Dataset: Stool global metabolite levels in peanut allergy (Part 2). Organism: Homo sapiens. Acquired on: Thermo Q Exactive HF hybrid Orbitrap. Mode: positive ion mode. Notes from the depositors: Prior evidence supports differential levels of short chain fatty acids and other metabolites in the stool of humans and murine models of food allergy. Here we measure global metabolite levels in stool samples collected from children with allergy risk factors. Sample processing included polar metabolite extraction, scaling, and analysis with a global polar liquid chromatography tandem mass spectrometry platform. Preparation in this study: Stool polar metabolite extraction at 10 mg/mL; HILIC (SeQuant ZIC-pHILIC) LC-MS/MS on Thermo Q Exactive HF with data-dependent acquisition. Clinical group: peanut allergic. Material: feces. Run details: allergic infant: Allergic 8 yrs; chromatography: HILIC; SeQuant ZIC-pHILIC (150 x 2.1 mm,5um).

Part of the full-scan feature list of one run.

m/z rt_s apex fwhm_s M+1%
195.1381 280 4.2e5 54 -
254.1011 280 1.6e5 16 -
225.1125 280 1.6e5 12 -
645.3473 280 1.2e5 41 51
109.0288 281 3.2e5 23 -
193.0974 281 1.8e5 35 -
316.1846 281 1.4e5 11 -
226.1262 282 3.9e5 34 -
254.1020 282 1.9e5 21 -
171.0657 282 1.1e5 12 -
311.1603 282 1.1e5 30 -
113.0713 284 3.8e5 20 -
113.0600 284 3.8e5 28 -
255.1692 284 3.2e5 21 -
142.0866 284 2.6e5 45 -
203.0913 284 2.3e5 17 -
237.1235 284 2.1e5 12 -
247.1084 284 2.0e5 39 -
140.0708 284 2.0e5 22 -
174.1490 284 1.5e5 20 -
243.0966 284 1.4e5 26 -
212.1110 284 1.2e5 47 -
238.1067 285 3.0e5 33 -
246.1336 285 2.5e5 38 -
269.1141 285 2.3e5 61 -
123.0556 285 1.9e5 14 -
211.1160 285 1.5e5 50 -
243.0977 285 1.5e5 53 -
236.1033 285 1.4e5 14 -
235.1084 285 1.4e5 44 -
263.1030 285 1.1e5 71 -
335.1598 285 1.1e5 15 -
135.1171 287 2.8e5 34 -
209.0923 287 2.1e5 38 -
249.1242 287 1.5e5 39 -
162.0585 288 4.3e5 34 -
161.1003 288 4.1e5 25 -
255.1702 288 4.1e5 39 -
281.1481 288 2.3e5 25 -
323.1578 288 2.1e5 50 -
152.1284 288 1.8e5 40 -
214.1261 288 1.7e5 11 -
242.1388 288 1.4e5 17 -
302.1946 288 1.2e5 53 -
472.2828 288 1.2e5 42 -
214.0907 288 1.2e5 89 -
312.1656 288 1.2e5 19 -
245.1375 288 1.2e5 21 -
539.2290 288 1.2e5 57 -
231.1591 289 4.4e5 35 -
97.0401 289 4.3e5 15 -
239.1387 289 3.9e5 15 -
173.0787 289 3.1e5 21 -
240.1226 289 2.9e5 32 -
215.1391 289 2.7e5 57 -
155.0705 289 2.7e5 39 -
149.1176 289 2.4e5 109 -
209.1286 289 2.3e5 34 -
201.1121 289 2.2e5 44 -
232.1083 289 2.2e5 30 -
222.0762 289 2.1e5 23 -
223.1077 289 2.1e5 19 -
224.1282 289 1.9e5 54 -
289.1530 289 1.8e5 29 -
114.0553 289 1.8e5 24 -
310.1483 289 1.7e5 14 -
420.2488 289 1.4e5 41 -
327.1560 289 1.1e5 13 -
167.0930 290 3.4e5 24 -
269.1119 290 2.8e5 42 -
154.0865 290 2.6e5 43 -
212.1282 290 2.6e5 12 -
252.1238 290 2.4e5 75 -
393.1745 290 2.3e5 14 -
290.1968 290 2.2e5 33 -
218.1384 290 2.1e5 13 -
204.0691 290 1.4e5 30 -
223.1172 290 1.4e5 13 -
216.0864 290 1.2e5 25 -
288.1428 290 1.2e5 41 -
220.1177 290 1.2e5 16 -
177.0660 290 1.1e5 33 -
232.1545 292 7.3e5 43 11
239.1028 292 2.8e5 24 -
171.0766 292 2.0e5 20 -
171.1019 292 1.5e5 51 -
75.0447 292 1.1e5 22 -
218.1024 293 4.5e5 28 -
238.1074 293 2.8e5 25 -
229.1547 293 2.6e5 26 -
237.1236 293 2.3e5 14 -
424.2423 293 1.3e5 23 -
274.1754 293 1.2e5 34 -
255.1706 294 3.5e5 17 -
201.1234 294 2.3e5 27 -
133.0861 295 4.9e5 20 -
295.1637 295 2.1e5 82 -
251.1396 295 1.6e5 34 -
169.1266 295 1.5e5 25 -
192.1019 295 1.3e5 29 -
